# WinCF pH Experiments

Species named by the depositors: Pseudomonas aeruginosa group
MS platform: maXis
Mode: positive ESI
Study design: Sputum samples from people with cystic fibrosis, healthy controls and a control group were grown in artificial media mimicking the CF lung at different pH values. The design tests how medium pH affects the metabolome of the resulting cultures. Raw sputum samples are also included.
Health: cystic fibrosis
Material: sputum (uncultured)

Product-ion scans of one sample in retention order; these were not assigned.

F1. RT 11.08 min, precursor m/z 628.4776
m/z 149.061 intensiteit 290, m/z 152.083 intensiteit 161, m/z 169.047 intensiteit 242, m/z 193.132 intensiteit 178, m/z 195.066 intensiteit 301, m/z 197.080 intensiteit 248, m/z 221.047 intensiteit 409, m/z 223.058 intensiteit 194, m/z 237.108 intensiteit 150, m/z 239.057 intensiteit 1000, m/z 240.056 intensiteit 198, m/z 241.071 intensiteit 756, m/z 278.105 intensiteit 213, m/z 295.124 intensiteit 186, m/z 297.139 intensiteit 420, m/z 313.139 intensiteit 182, m/z 625.469 intensiteit 332, m/z 626.475 intensiteit 405

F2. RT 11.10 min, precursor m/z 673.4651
m/z 124.089 intensiteit 156, m/z 125.136 intensiteit 156, m/z 127.145 intensiteit 137, m/z 133.080 intensiteit 186, m/z 178.092 intensiteit 142, m/z 184.073 intensiteit 553, m/z 205.103 intensiteit 166, m/z 213.103 intensiteit 149, m/z 233.176 intensiteit 147, m/z 265.185 intensiteit 144, m/z 276.259 intensiteit 152, m/z 311.264 intensiteit 227, m/z 312.310 intensiteit 152, m/z 449.218 intensiteit 186, m/z 561.339 intensiteit 320, m/z 625.496 intensiteit 166, m/z 670.592 intensiteit 154, m/z 673.466 intensiteit 1000

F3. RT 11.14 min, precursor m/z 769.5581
m/z 95.088 intensiteit 85, m/z 103.125 intensiteit 78, m/z 107.088 intensiteit 73, m/z 132.106 intensiteit 78, m/z 133.106 intensiteit 79, m/z 184.075 intensiteit 1000, m/z 186.085 intensiteit 69, m/z 217.082 intensiteit 77, m/z 333.312 intensiteit 75, m/z 337.279 intensiteit 84, m/z 355.071 intensiteit 93, m/z 377.306 intensiteit 75, m/z 451.240 intensiteit 70, m/z 627.533 intensiteit 113, m/z 628.540 intensiteit 143, m/z 694.375 intensiteit 91, m/z 766.567 intensiteit 117, m/z 767.572 intensiteit 78

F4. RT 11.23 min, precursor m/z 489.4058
m/z 101.072 intensiteit 600, m/z 111.093 intensiteit 547, m/z 119.083 intensiteit 610, m/z 147.083 intensiteit 821, m/z 167.076 intensiteit 568, m/z 206.121 intensiteit 558, m/z 213.114 intensiteit 537, m/z 254.287 intensiteit 558, m/z 303.721 intensiteit 947, m/z 333.304 intensiteit 621, m/z 339.308 intensiteit 758, m/z 401.342 intensiteit 821, m/z 433.232 intensiteit 642, m/z 476.081 intensiteit 568, m/z 486.492 intensiteit 989, m/z 486.551 intensiteit 568, m/z 487.410 intensiteit 1000, m/z 487.517 intensiteit 600

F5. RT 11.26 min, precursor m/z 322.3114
m/z 97.053 intensiteit 156, m/z 109.101 intensiteit 163, m/z 111.070 intensiteit 140, m/z 111.089 intensiteit 194, m/z 124.077 intensiteit 149, m/z 131.089 intensiteit 149, m/z 135.123 intensiteit 136, m/z 137.092 intensiteit 129, m/z 158.074 intensiteit 140, m/z 177.138 intensiteit 140, m/z 239.114 intensiteit 134, m/z 240.118 intensiteit 138, m/z 247.217 intensiteit 129, m/z 277.181 intensiteit 138, m/z 287.202 intensiteit 127, m/z 290.140 intensiteit 127, m/z 303.138 intensiteit 131, m/z 322.311 intensiteit 1000

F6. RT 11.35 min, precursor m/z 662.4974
m/z 93.071 intensiteit 84, m/z 97.065 intensiteit 99, m/z 115.116 intensiteit 99, m/z 125.003 intensiteit 104, m/z 130.103 intensiteit 84, m/z 184.078 intensiteit 92, m/z 221.140 intensiteit 104, m/z 336.217 intensiteit 95, m/z 362.204 intensiteit 104, m/z 411.283 intensiteit 87, m/z 420.310 intensiteit 153, m/z 476.297 intensiteit 90, m/z 476.866 intensiteit 86, m/z 609.202 intensiteit 90, m/z 615.533 intensiteit 99, m/z 659.631 intensiteit 87, m/z 660.645 intensiteit 99, m/z 662.497 intensiteit 1000

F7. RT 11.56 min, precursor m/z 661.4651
m/z 99.048 intensiteit 135, m/z 110.075 intensiteit 156, m/z 132.104 intensiteit 156, m/z 161.026 intensiteit 115, m/z 181.081 intensiteit 125, m/z 225.078 intensiteit 222, m/z 243.140 intensiteit 148, m/z 247.211 intensiteit 113, m/z 269.102 intensiteit 127, m/z 273.191 intensiteit 117, m/z 306.231 intensiteit 115, m/z 549.335 intensiteit 154, m/z 550.335 intensiteit 195, m/z 551.346 intensiteit 133, m/z 601.428 intensiteit 222, m/z 604.799 intensiteit 125, m/z 659.555 intensiteit 123, m/z 661.464 intensiteit 1000

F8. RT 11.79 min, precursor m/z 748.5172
m/z 164.008 intensiteit 145, m/z 184.076 intensiteit 1000, m/z 205.095 intensiteit 124, m/z 233.079 intensiteit 112, m/z 251.093 intensiteit 625, m/z 252.095 intensiteit 128, m/z 269.105 intensiteit 235, m/z 320.150 intensiteit 669, m/z 361.276 intensiteit 267, m/z 387.297 intensiteit 169, m/z 609.531 intensiteit 126, m/z 611.548 intensiteit 171, m/z 688.511 intensiteit 171, m/z 744.533 intensiteit 150, m/z 745.545 intensiteit 135, m/z 746.548 intensiteit 107, m/z 746.607 intensiteit 107, m/z 748.519 intensiteit 578

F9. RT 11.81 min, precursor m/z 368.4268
m/z 101.094 intensiteit 94, m/z 106.085 intensiteit 91, m/z 133.089 intensiteit 137, m/z 154.132 intensiteit 85, m/z 175.109 intensiteit 114, m/z 196.014 intensiteit 98, m/z 204.185 intensiteit 130, m/z 207.141 intensiteit 90, m/z 230.147 intensiteit 83, m/z 235.050 intensiteit 98, m/z 249.112 intensiteit 83, m/z 265.230 intensiteit 93, m/z 283.164 intensiteit 88, m/z 303.233 intensiteit 90, m/z 305.268 intensiteit 91, m/z 324.327 intensiteit 204, m/z 325.330 intensiteit 151, m/z 368.428 intensiteit 1000

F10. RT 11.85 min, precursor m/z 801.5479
m/z 141.950 intensiteit 71, m/z 146.976 intensiteit 72, m/z 184.072 intensiteit 68, m/z 194.999 intensiteit 65, m/z 265.253 intensiteit 73, m/z 281.047 intensiteit 73, m/z 365.263 intensiteit 78, m/z 401.262 intensiteit 74, m/z 461.291 intensiteit 110, m/z 623.528 intensiteit 77, m/z 661.527 intensiteit 67, m/z 716.538 intensiteit 116, m/z 741.529 intensiteit 219, m/z 742.528 intensiteit 120, m/z 781.068 intensiteit 66, m/z 797.689 intensiteit 84, m/z 799.497 intensiteit 66, m/z 801.550 intensiteit 1000

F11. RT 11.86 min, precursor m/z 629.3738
m/z 86.094 intensiteit 158, m/z 111.078 intensiteit 120, m/z 135.123 intensiteit 127, m/z 156.148 intensiteit 130, m/z 185.050 intensiteit 146, m/z 231.141 intensiteit 134, m/z 264.240 intensiteit 160, m/z 266.283 intensiteit 125, m/z 286.946 intensiteit 123, m/z 310.153 intensiteit 186, m/z 313.278 intensiteit 208, m/z 319.247 intensiteit 130, m/z 321.239 intensiteit 127, m/z 386.199 intensiteit 146, m/z 569.492 intensiteit 134, m/z 575.505 intensiteit 149, m/z 576.502 intensiteit 196, m/z 629.373 intensiteit 1000

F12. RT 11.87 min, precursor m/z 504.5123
m/z 49.967 intensiteit 271, m/z 73.897 intensiteit 293, m/z 103.124 intensiteit 266, m/z 109.101 intensiteit 266, m/z 126.067 intensiteit 312, m/z 132.104 intensiteit 312, m/z 141.094 intensiteit 252, m/z 163.117 intensiteit 293, m/z 185.148 intensiteit 257, m/z 220.174 intensiteit 293, m/z 256.259 intensiteit 422, m/z 259.188 intensiteit 271, m/z 270.321 intensiteit 252, m/z 309.275 intensiteit 275, m/z 491.880 intensiteit 261, m/z 502.362 intensiteit 252, m/z 502.494 intensiteit 284, m/z 504.517 intensiteit 1000
